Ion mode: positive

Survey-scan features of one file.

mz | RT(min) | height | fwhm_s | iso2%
659.618 | 17.41 | 6.2e1 | 18 | -
670.618 | 17.41 | 5.3e1 | 12 | -
522.501 | 17.41 | 4.2e1 | 5 | -
531.390 | 17.41 | 3.7e1 | 3 | -
684.631 | 17.42 | 5.2e1 | 18 | -
642.594 | 17.42 | 4.8e1 | 4 | -
589.546 | 17.42 | 4.4e1 | 5 | -
535.496 | 17.42 | 3.6e1 | 24 | -
520.480 | 17.42 | 3.2e1 | 20 | -
215.127 | 17.42 | 3.2e1 | 6 | -
713.665 | 17.42 | 2.9e1 | 4 | -
504.444 | 17.42 | 1.9e1 | 4 | -
672.634 | 17.43 | 6.1e1 | 9 | -
496.485 | 17.43 | 3.0e1 | 9 | -
494.470 | 17.43 | 2.5e1 | 5 | -
965.432 | 17.43 | 2.5e1 | 4 | -
972.500 | 17.43 | 2.3e1 | 2 | -
611.516 | 17.43 | 2.1e1 | 5 | -
595.475 | 17.43 | 1.9e1 | 2 | -
765.447 | 17.44 | 7.2e1 | 4 | -
1221.750 | 17.44 | 6.0e1 | 4 | -
933.495 | 17.44 | 5.8e1 | 3 | -
644.511 | 17.44 | 5.5e1 | 13 | -
718.701 | 17.44 | 5.5e1 | 4 | -
673.633 | 17.44 | 5.1e1 | 11 | -
535.502 | 17.44 | 3.6e1 | 9 | -
859.601 | 17.44 | 3.2e1 | 3 | -
713.645 | 17.44 | 2.9e1 | 6 | -
186.152 | 17.44 | 1.9e1 | 16 | -
666.665 | 17.45 | 8.4e1 | 8 | -
596.601 | 17.45 | 8.3e1 | 5 | -
725.407 | 17.45 | 8.1e1 | 3 | -
905.519 | 17.45 | 7.0e1 | 3 | -
1001.466 | 17.45 | 6.5e1 | 4 | -
554.554 | 17.45 | 6.1e1 | 3 | -
787.450 | 17.45 | 5.8e1 | 4 | -
839.454 | 17.45 | 5.8e1 | 4 | -
820.579 | 17.45 | 5.6e1 | 4 | -
748.446 | 17.45 | 5.5e1 | 3 | -
788.464 | 17.45 | 5.2e1 | 3 | -
628.570 | 17.45 | 4.8e1 | 16 | -
759.395 | 17.45 | 4.2e1 | 2 | -
569.578 | 17.45 | 3.5e1 | 7 | -
846.591 | 17.45 | 3.4e1 | 2 | -
725.660 | 17.45 | 2.9e1 | 4 | -
882.489 | 17.45 | 2.7e1 | 3 | -
715.680 | 17.45 | 2.6e1 | 9 | -
745.426 | 17.45 | 2.3e1 | 3 | -
638.641 | 17.45 | 8.5e1 | 15 | -
734.703 | 17.45 | 6.4e1 | 5 | -
623.630 | 17.45 | 6.0e1 | 13 | -
746.708 | 17.45 | 4.7e1 | 4 | -
611.632 | 17.45 | 4.4e1 | 9 | -
586.525 | 17.45 | 4.3e1 | 5 | -
687.661 | 17.45 | 3.8e1 | 5 | -
740.708 | 17.45 | 3.1e1 | 5 | -
678.681 | 17.46 | 7.9e1 | 10 | -
700.656 | 17.46 | 7.0e1 | 17 | -
441.305 | 17.46 | 5.2e1 | 4 | -
512.516 | 17.46 | 4.4e1 | 10 | -
639.559 | 17.46 | 4.2e1 | 5 | -
712.673 | 17.46 | 3.3e1 | 3 | -
506.469 | 17.46 | 3.0e1 | 5 | -
676.668 | 17.47 | 8.4e1 | 5 | -
643.593 | 17.47 | 4.5e1 | 8 | -
549.513 | 17.47 | 4.3e1 | 12 | -
961.579 | 17.47 | 3.8e1 | 5 | -
533.470 | 17.47 | 2.7e1 | 2 | -
689.522 | 17.47 | 2.1e1 | 3 | -
621.604 | 17.48 | 7.0e1 | 7 | -
540.545 | 17.48 | 6.5e1 | 26 | -
522.497 | 17.48 | 5.7e1 | 14 | -
600.554 | 17.48 | 5.4e1 | 11 | -
670.626 | 17.48 | 5.1e1 | 4 | -
534.496 | 17.48 | 5.0e1 | 7 | -
560.509 | 17.48 | 4.5e1 | 16 | -
728.690 | 17.48 | 4.2e1 | 9 | -
758.718 | 17.48 | 2.8e1 | 4 | -
765.713 | 17.48 | 2.4e1 | 5 | -
568.576 | 17.49 | 8.1e1 | 30 | -
550.533 | 17.49 | 7.2e1 | 7 | -
158.967 | 17.49 | 7.1e1 | 11 | -
704.685 | 17.49 | 7.0e1 | 9 | -
649.645 | 17.49 | 6.4e1 | 4 | -
716.682 | 17.49 | 5.9e1 | 8 | -
730.702 | 17.49 | 5.2e1 | 11 | -
686.645 | 17.49 | 5.0e1 | 4 | -
643.586 | 17.49 | 4.4e1 | 11 | -
710.651 | 17.49 | 4.3e1 | 4 | -
653.669 | 17.49 | 3.7e1 | 6 | -
401.935 | 17.49 | 2.8e1 | 3 | -
582.589 | 17.50 | 8.3e1 | 17 | -
607.592 | 17.50 | 7.6e1 | 33 | -
633.602 | 17.50 | 6.9e1 | 28 | -
603.560 | 17.50 | 6.3e1 | 7 | -
574.531 | 17.50 | 6.0e1 | 13 | -
526.530 | 17.50 | 5.2e1 | 9 | -
563.535 | 17.50 | 5.1e1 | 4 | -
599.517 | 17.50 | 3.7e1 | 7 | -
362.921 | 17.50 | 3.0e1 | 5 | -
764.713 | 17.50 | 3.0e1 | 4 | -
519.466 | 17.50 | 2.0e1 | 5 | -
692.688 | 17.50 | 7.5e1 | 4 | -
644.606 | 17.50 | 7.0e1 | 5 | -
674.658 | 17.50 | 6.8e1 | 3 | -
710.677 | 17.50 | 5.6e1 | 5 | -
575.526 | 17.50 | 5.1e1 | 29 | -
719.692 | 17.50 | 4.4e1 | 4 | -
705.701 | 17.50 | 3.6e1 | 7 | -
760.744 | 17.50 | 3.4e1 | 7 | -
585.503 | 17.50 | 3.4e1 | 9 | -
532.480 | 17.50 | 3.4e1 | 14 | -
498.905 | 17.50 | 2.8e1 | 3 | -
742.701 | 17.50 | 2.8e1 | 5 | -
639.550 | 17.50 | 2.7e1 | 4 | -
102.089 | 17.50 | 2.6e1 | 16 | -
498.498 | 17.50 | 2.5e1 | 7 | -
635.625 | 17.51 | 6.9e1 | 10 | -
579.552 | 17.51 | 6.8e1 | 9 | -
696.675 | 17.51 | 6.5e1 | 4 | -
722.687 | 17.51 | 4.8e1 | 4 | -
714.676 | 17.51 | 4.4e1 | 3 | -
738.704 | 17.51 | 4.1e1 | 7 | -
556.579 | 17.51 | 3.6e1 | 4 | -
584.605 | 17.51 | 3.4e1 | 5 | -
573.522 | 17.51 | 3.0e1 | 6 | -
464.390 | 17.51 | 2.2e1 | 6 | -
537.915 | 17.51 | 2.0e1 | 4 | -
706.684 | 17.52 | 6.8e1 | 4 | -
524.517 | 17.52 | 5.4e1 | 22 | -
642.593 | 17.52 | 4.8e1 | 5 | -
744.719 | 17.52 | 4.3e1 | 4 | -
553.552 | 17.52 | 4.1e1 | 15 | -
739.710 | 17.52 | 3.5e1 | 2 | -
713.672 | 17.52 | 2.9e1 | 3 | -
544.485 | 17.52 | 2.5e1 | 4 | -
616.569 | 17.53 | 8.1e1 | 21 | -
686.656 | 17.53 | 6.4e1 | 7 | -
589.540 | 17.53 | 5.3e1 | 6 | -
546.501 | 17.53 | 4.5e1 | 7 | -
508.481 | 17.53 | 4.4e1 | 15 | -
625.531 | 17.53 | 4.3e1 | 5 | -
703.669 | 17.53 | 3.6e1 | 6 | -
545.480 | 17.53 | 3.2e1 | 9 | -
399.308 | 17.53 | 2.4e1 | 8 | -
518.464 | 17.53 | 2.3e1 | 8 | -
576.546 | 17.54 | 7.4e1 | 19 | -
609.608 | 17.54 | 6.7e1 | 20 | -
688.652 | 17.54 | 6.4e1 | 4 | -
538.531 | 17.54 | 6.3e1 | 17 | -
732.721 | 17.54 | 6.2e1 | 4 | -
629.573 | 17.54 | 5.9e1 | 18 | -
577.548 | 17.54 | 5.2e1 | 10 | -
441.299 | 17.54 | 5.2e1 | 14 | -
669.598 | 17.54 | 4.5e1 | 4 | -
182.190 | 17.54 | 3.3e1 | 11 | -
514.526 | 17.54 | 2.6e1 | 7 | -
486.497 | 17.54 | 2.3e1 | 4 | -
516.449 | 17.54 | 2.0e1 | 8 | -
680.666 | 17.55 | 8.4e1 | 4 | -
658.617 | 17.55 | 7.1e1 | 4 | -
570.599 | 17.55 | 4.4e1 | 7 | -
510.498 | 17.55 | 4.2e1 | 9 | -
613.537 | 17.55 | 3.6e1 | 4 | -
676.657 | 17.56 | 8.6e1 | 17 | -
664.669 | 17.56 | 8.2e1 | 4 | -
672.639 | 17.56 | 7.4e1 | 4 | -
663.656 | 17.56 | 5.8e1 | 3 | -
429.378 | 17.56 | 4.5e1 | 3 | -
553.534 | 17.56 | 4.3e1 | 4 | -
597.608 | 17.56 | 3.7e1 | 10 | -
733.714 | 17.56 | 3.5e1 | 6 | -
525.512 | 17.56 | 3.0e1 | 5 | -
492.451 | 17.56 | 2.6e1 | 12 | -
564.547 | 17.56 | 7.6e1 | 16 | -
645.599 | 17.56 | 7.0e1 | 7 | -
649.637 | 17.56 | 6.5e1 | 9 | -
623.616 | 17.56 | 6.0e1 | 9 | -
554.555 | 17.56 | 5.9e1 | 4 | -
659.620 | 17.56 | 5.7e1 | 12 | -
615.560 | 17.56 | 5.3e1 | 11 | -
561.508 | 17.56 | 3.9e1 | 7 | -
215.124 | 17.56 | 2.9e1 | 9 | -
494.468 | 17.56 | 2.8e1 | 5 | -
521.475 | 17.56 | 2.8e1 | 9 | -
631.587 | 17.57 | 5.8e1 | 5 | -
720.691 | 17.57 | 5.7e1 | 7 | -
601.539 | 17.57 | 4.7e1 | 15 | -
713.663 | 17.57 | 3.2e1 | 9 | -
537.506 | 17.57 | 3.2e1 | 3 | -
751.736 | 17.57 | 2.2e1 | 5 | -
568.575 | 17.58 | 6.5e1 | 8 | -
670.617 | 17.58 | 5.6e1 | 7 | -
550.527 | 17.58 | 5.2e1 | 4 | -
748.727 | 17.58 | 4.5e1 | 9 | -
600.538 | 17.58 | 4.2e1 | 6 | -
728.684 | 17.58 | 4.0e1 | 5 | -
641.566 | 17.58 | 3.7e1 | 4 | -
229.142 | 17.58 | 3.5e1 | 22 | -
523.494 | 17.58 | 2.6e1 | 3 | -
743.696 | 17.58 | 2.4e1 | 3 | -
626.665 | 17.58 | 2.4e1 | 6 | -
201.232 | 17.59 | 7.9e1 | 3 | -
692.681 | 17.59 | 6.5e1 | 4 | -
623.625 | 17.59 | 6.1e1 | 5 | -
621.613 | 17.59 | 5.8e1 | 5 | -
708.683 | 17.60 | 5.8e1 | 6 | -
128.143 | 17.60 | 5.7e1 | 4 | -
186.149 | 17.60 | 3.4e1 | 6 | -
182.193 | 17.60 | 3.3e1 | 5 | -
535.489 | 17.60 | 3.0e1 | 8 | -
169.172 | 17.60 | 2.9e1 | 2 | -
558.495 | 17.60 | 2.9e1 | 10 | -
672.629 | 17.61 | 6.1e1 | 4 | -
102.127 | 17.61 | 5.5e1 | 6 | -
711.644 | 17.61 | 3.5e1 | 6 | -
326.880 | 17.61 | 2.8e1 | 5 | -
739.693 | 17.61 | 2.6e1 | 6 | -
541.546 | 17.61 | 2.5e1 | 12 | -
903.758 | 17.61 | 2.3e1 | 3 | -
620.600 | 17.61 | 8.9e1 | 6 | -
821.533 | 17.61 | 8.5e1 | 11 | -
105.957 | 17.61 | 4.3e1 | 4 | -
627.564 | 17.61 | 3.6e1 | 4 | -
573.511 | 17.61 | 2.8e1 | 5 | -
631.579 | 17.62 | 5.1e1 | 4 | -
697.652 | 17.62 | 4.4e1 | 4 | -
776.715 | 17.62 | 3.1e1 | 3 | -
326.876 | 17.62 | 2.8e1 | 9 | -
532.471 | 17.62 | 2.8e1 | 4 | -
768.702 | 17.63 | 3.7e1 | 5 | -
977.791 | 17.63 | 2.9e1 | 4 | -
512.518 | 17.63 | 2.9e1 | 4 | -
742.690 | 17.64 | 3.5e1 | 8 | -
1249.728 | 17.64 | 2.3e1 | 3 | -
1414.661 | 17.64 | 2.0e1 | 4 | -
736.712 | 17.65 | 6.4e1 | 6 | -
722.691 | 17.65 | 5.4e1 | 6 | -
537.916 | 17.65 | 4.8e1 | 7 | -
677.667 | 17.65 | 4.5e1 | 5 | -
728.696 | 17.65 | 4.4e1 | 4 | -
725.673 | 17.65 | 3.4e1 | 5 | -
625.536 | 17.65 | 2.9e1 | 4 | -
821.545 | 17.66 | 7.1e1 | 10 | -
694.666 | 17.66 | 6.9e1 | 4 | -
732.708 | 17.66 | 5.1e1 | 8 | -
1353.744 | 17.66 | 2.9e1 | 6 | -
841.789 | 17.66 | 2.8e1 | 7 | -
796.758 | 17.66 | 2.4e1 | 5 | -
547.483 | 17.66 | 2.2e1 | 3 | -
658.615 | 17.66 | 7.3e1 | 8 | -
741.871 | 17.66 | 7.3e1 | 11 | -
605.898 | 17.66 | 6.4e1 | 12 | -
693.665 | 17.66 | 5.3e1 | 5 | -
600.538 | 17.66 | 3.9e1 | 2 | -
1210.727 | 17.66 | 3.5e1 | 4 | -
959.558 | 17.66 | 2.6e1 | 5 | -
598.828 | 17.66 | 2.3e1 | 12 | -
469.923 | 17.67 | 7.9e1 | 14 | -
1110.795 | 17.67 | 6.2e1 | 5 | -
663.654 | 17.67 | 6.2e1 | 11 | -
822.521 | 17.67 | 4.6e1 | 5 | -
709.674 | 17.67 | 4.4e1 | 4 | -
671.612 | 17.67 | 4.4e1 | 4 | -
666.806 | 17.67 | 4.2e1 | 5 | -
1149.806 | 17.67 | 3.9e1 | 7 | -
570.588 | 17.67 | 3.3e1 | 7 | -
551.535 | 17.67 | 3.3e1 | 7 | -
1414.697 | 17.67 | 2.8e1 | 4 | -
1450.730 | 17.67 | 2.5e1 | 7 | -
834.760 | 17.67 | 2.3e1 | 5 | -
632.594 | 17.68 | 8.7e1 | 3 | -
938.771 | 17.68 | 5.1e1 | 11 | -
744.682 | 17.68 | 4.7e1 | 4 | -
1081.808 | 17.68 | 3.9e1 | 2 | -
522.500 | 17.68 | 3.8e1 | 7 | -
1217.772 | 17.68 | 3.7e1 | 4 | -
683.625 | 17.68 | 3.6e1 | 5 | -
907.816 | 17.68 | 3.1e1 | 6 | -
1421.765 | 17.68 | 2.5e1 | 7 | -
877.844 | 17.69 | 6.6e1 | 11 | -
702.660 | 17.69 | 6.3e1 | 8 | -
1178.774 | 17.69 | 6.1e1 | 9 | -
1006.754 | 17.69 | 5.2e1 | 11 | -
716.683 | 17.69 | 5.1e1 | 7 | -
1221.745 | 17.69 | 5.0e1 | 3 | -
758.701 | 17.69 | 4.6e1 | 5 | -
548.519 | 17.69 | 4.6e1 | 7 | -
1314.753 | 17.69 | 4.4e1 | 9 | -
1074.740 | 17.69 | 4.2e1 | 11 | -
669.608 | 17.69 | 4.1e1 | 7 | -
699.645 | 17.69 | 3.4e1 | 6 | -
635.888 | 17.69 | 2.9e1 | 6 | -
1482.670 | 17.69 | 2.1e1 | 6 | -
608.610 | 17.70 | 8.9e1 | 5 | -
673.885 | 17.70 | 6.4e1 | 8 | -
809.865 | 17.70 | 6.3e1 | 10 | -
682.638 | 17.70 | 5.6e1 | 9 | -
870.773 | 17.70 | 5.5e1 | 12 | -
1142.732 | 17.70 | 4.4e1 | 11 | -
599.521 | 17.70 | 4.1e1 | 5 | -
977.758 | 17.70 | 3.0e1 | 7 | -
975.804 | 17.70 | 2.7e1 | 4 | -
1285.803 | 17.70 | 2.5e1 | 4 | -
854.814 | 17.70 | 2.4e1 | 5 | -
567.895 | 17.70 | 2.2e1 | 8 | -
650.849 | 17.70 | 2.0e1 | 4 | -
604.577 | 17.71 | 8.5e1 | 8 | -
674.645 | 17.71 | 7.7e1 | 6 | -
1246.763 | 17.71 | 5.1e1 | 9 | -
609.459 | 17.71 | 4.9e1 | 8 | -
600.546 | 17.71 | 4.7e1 | 6 | -
601.535 | 17.71 | 4.0e1 | 8 | -
560.508 | 17.71 | 3.9e1 | 6 | -
1222.764 | 17.71 | 3.7e1 | 13 | -
1113.739 | 17.71 | 2.6e1 | 4 | -
294.938 | 17.71 | 2.2e1 | 7 | -
672.639 | 17.72 | 6.5e1 | 4 | -
722.694 | 17.72 | 6.5e1 | 4 | -
605.575 | 17.72 | 6.3e1 | 12 | -
645.601 | 17.72 | 6.2e1 | 8 | -
537.907 | 17.72 | 5.9e1 | 11 | -
668.627 | 17.72 | 5.6e1 | 8 | -
945.834 | 17.72 | 5.5e1 | 10 | -
587.516 | 17.72 | 4.4e1 | 14 | -
574.526 | 17.72 | 4.3e1 | 4 | -
748.730 | 17.72 | 4.1e1 | 4 | -
1278.720 | 17.72 | 3.8e1 | 3 | -
537.514 | 17.72 | 3.5e1 | 8 | -
613.550 | 17.72 | 3.5e1 | 5 | -
759.719 | 17.72 | 2.9e1 | 3 | -
1550.668 | 17.72 | 2.2e1 | 8 | -
592.580 | 17.72 | 8.8e1 | 3 | -
610.618 | 17.72 | 7.6e1 | 11 | -
688.666 | 17.72 | 5.7e1 | 4 | -
548.509 | 17.72 | 5.1e1 | 6 | -
724.690 | 17.72 | 4.7e1 | 9 | -
510.503 | 17.72 | 3.6e1 | 6 | -
547.492 | 17.72 | 2.6e1 | 6 | -
580.582 | 17.73 | 7.5e1 | 7 | -
659.613 | 17.73 | 6.0e1 | 9 | -
534.494 | 17.73 | 4.2e1 | 14 | -
1081.821 | 17.73 | 3.6e1 | 4 | -
535.499 | 17.73 | 3.2e1 | 10 | -
506.454 | 17.73 | 2.1e1 | 7 | -
662.651 | 17.74 | 8.9e1 | 5 | -
676.656 | 17.74 | 8.0e1 | 4 | -
630.582 | 17.74 | 6.5e1 | 10 | -
617.576 | 17.74 | 6.0e1 | 9 | -
686.648 | 17.74 | 5.2e1 | 4 | -
714.675 | 17.74 | 4.6e1 | 5 | -
565.551 | 17.74 | 3.8e1 | 3 | -
530.841 | 17.74 | 3.2e1 | 2 | -
756.707 | 17.74 | 2.9e1 | 4 | -
496.485 | 17.74 | 2.6e1 | 4 | -
229.143 | 17.74 | 2.4e1 | 5 | -
646.620 | 17.75 | 8.2e1 | 8 | -
706.682 | 17.75 | 8.1e1 | 6 | -
623.626 | 17.75 | 8.0e1 | 4 | -
637.635 | 17.75 | 6.3e1 | 6 | -
540.552 | 17.75 | 6.0e1 | 13 | -
619.591 | 17.75 | 5.7e1 | 5 | -
730.692 | 17.75 | 5.2e1 | 5 | -
684.644 | 17.75 | 5.0e1 | 5 | -
524.513 | 17.75 | 4.6e1 | 7 | -
565.542 | 17.75 | 4.1e1 | 4 | -
666.809 | 17.75 | 3.8e1 | 3 | -
683.626 | 17.75 | 3.7e1 | 4 | -
584.606 | 17.75 | 3.6e1 | 10 | -
545.484 | 17.75 | 2.8e1 | 5 | -
533.473 | 17.75 | 2.5e1 | 6 | -
197.974 | 17.75 | 1.9e1 | 5 | -
652.657 | 17.76 | 8.3e1 | 7 | -
550.537 | 17.76 | 6.7e1 | 4 | -
607.581 | 17.76 | 6.4e1 | 5 | -
577.540 | 17.76 | 5.8e1 | 13 | -
614.559 | 17.76 | 5.5e1 | 19 | -
587.521 | 17.76 | 5.2e1 | 3 | -
588.553 | 17.76 | 4.9e1 | 5 | -
746.700 | 17.76 | 4.8e1 | 4 | -
615.558 | 17.76 | 4.4e1 | 4 | -
551.525 | 17.76 | 4.3e1 | 5 | -
701.658 | 17.76 | 4.3e1 | 9 | -
536.517 | 17.76 | 4.2e1 | 3 | -
561.497 | 17.76 | 3.4e1 | 4 | -
569.577 | 17.76 | 3.0e1 | 12 | -
519.460 | 17.76 | 2.3e1 | 4 | -
1223.746 | 17.76 | 2.0e1 | 3 | -
635.620 | 17.77 | 6.9e1 | 11 | -
610.621 | 17.77 | 6.7e1 | 4 | -
579.561 | 17.77 | 6.6e1 | 7 | -
682.644 | 17.77 | 5.3e1 | 3 | -
631.586 | 17.77 | 5.0e1 | 5 | -
573.510 | 17.77 | 3.8e1 | 3 | -
654.685 | 17.77 | 3.6e1 | 6 | -
725.687 | 17.77 | 3.5e1 | 3 | -
546.499 | 17.77 | 3.3e1 | 3 | -
766.721 | 17.77 | 2.9e1 | 6 | -
773.807 | 17.77 | 2.8e1 | 4 | -
557.478 | 17.77 | 2.3e1 | 14 | -
